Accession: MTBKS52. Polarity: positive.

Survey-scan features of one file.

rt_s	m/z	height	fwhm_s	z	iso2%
276	128.952	4.4e1	4	-	-
276	302.200	2.3e1	4	-	-
277	819.176	2.9e1	4	-	-
277	115.964	1.5e1	12	-	-
278	111.015	3.4e1	5	-	-
279	639.151	2.6e1	3	-	-
279	157.996	1.5e1	6	-	-
280	341.126	4.7e1	4	-	-
280	520.183	3.5e1	3	-	-
280	323.130	3.2e1	4	-	-
280	671.156	2.6e1	4	-	-
281	143.953	1.0e1	4	-	-
281	407.160	2.0e1	4	-	-
281	115.965	1.8e1	6	-	-
282	141.961	3.5e1	4	-	-
282	621.206	2.3e1	4	-	-
284	112.014	1.8e1	10	-	-
284	145.930	1.2e1	6	-	-
284	545.044	1.6e1	3	-	-
284	963.260	1.3e1	4	-	-
285	655.179	5.7e1	3	-	-
285	437.974	3.5e1	3	-	-
286	111.980	1.9e1	12	-	-
286	159.962	1.3e1	4	-	-
286	481.101	1.4e1	5	-	-
287	145.926	1.5e1	4	-	-
287	114.969	1.6e1	3	-	-
288	577.145	5.1e1	15	-	-
288	171.991	1.6e1	9	-	-
288	186.954	3.5e1	7	-	-
290	114.966	1.0e1	5	-	-
290	147.039	3.6e1	4	-	-
290	500.251	1.9e1	5	-	-
291	1654.317	4.1e1	2	-	-
291	815.188	2.8e1	5	-	-
291	807.802	2.3e1	5	-	-
291	758.345	1.4e1	5	-	-
291	1601.409	4.4e1	3	-	-
291	1624.328	3.4e1	3	-	-
291	420.080	1.1e1	3	-	-
292	1625.342	6.9e1	4	-	-
292	332.075	6.3e1	4	-	-
292	679.088	3.3e1	3	-	-
292	565.149	2.5e1	6	-	-
292	812.666	4.4e1	4	-	-
292	809.156	2.4e1	3	-	-
292	834.204	2.0e1	4	-	-
292	178.051	1.5e1	5	-	-
293	648.072	4.0e1	3	-	-
293	1542.383	3.1e1	3	-	-
293	413.060	2.9e1	3	-	-
293	797.649	2.9e1	4	-	-
293	414.059	1.5e1	5	-	-
293	824.613	2.5e1	2	-	-
293	809.132	2.5e1	5	-	-
293	624.256	2.1e1	5	-	-
293	433.094	1.4e1	3	-	-
294	770.172	4.9e1	4	-	-
294	708.095	1.0e1	4	-	-
294	626.277	3.0e1	5	-	-
294	110.014	1.1e1	4	-	-
295	385.122	6.4e1	4	-	-
295	347.071	5.8e1	3	-	-
295	596.171	1.4e1	8	-	-
295	301.069	4.8e1	3	-	-
296	186.950	3.9e1	4	-	-
296	100.508	1.4e1	7	-	-
296	389.131	9.5e0	3	-	-
297	111.979	2.3e1	5	-	-
297	145.927	1.5e1	5	-	-
297	175.144	1.4e1	3	-	-
297	515.150	5.0e1	3	-	-
297	207.060	1.9e1	4	-	-
297	112.957	1.7e1	11	-	-
298	577.136	4.9e1	7	-	-
298	581.150	4.9e1	4	-	-
298	877.174	1.4e1	3	-	-
298	171.999	1.1e1	6	-	-
298	186.958	3.9e1	4	-	-
298	495.123	2.4e1	4	-	-
299	355.116	4.7e1	5	-	-
299	182.185	4.3e1	4	-	-
299	845.162	3.7e1	4	-	-
299	158.001	1.6e1	11	-	-
299	700.168	5.7e1	3	-	-
299	624.265	5.5e1	10	-	-
299	156.969	1.9e1	3	-	-
299	115.966	1.4e1	6	-	-
299	117.929	1.0e1	5	-	-
300	182.189	3.2e1	5	-	-
300	803.194	1.7e1	4	-	-
300	671.185	5.9e1	4	-	-
300	110.012	1.3e1	4	-	-
301	510.217	3.6e1	5	-	-
301	100.506	1.6e1	11	-	-
301	515.175	4.2e1	3	-	-
301	531.168	1.8e1	4	-	-
302	510.228	4.5e1	3	-	-
302	733.130	1.8e1	2	-	-
302	1330.279	1.6e1	3	-	-
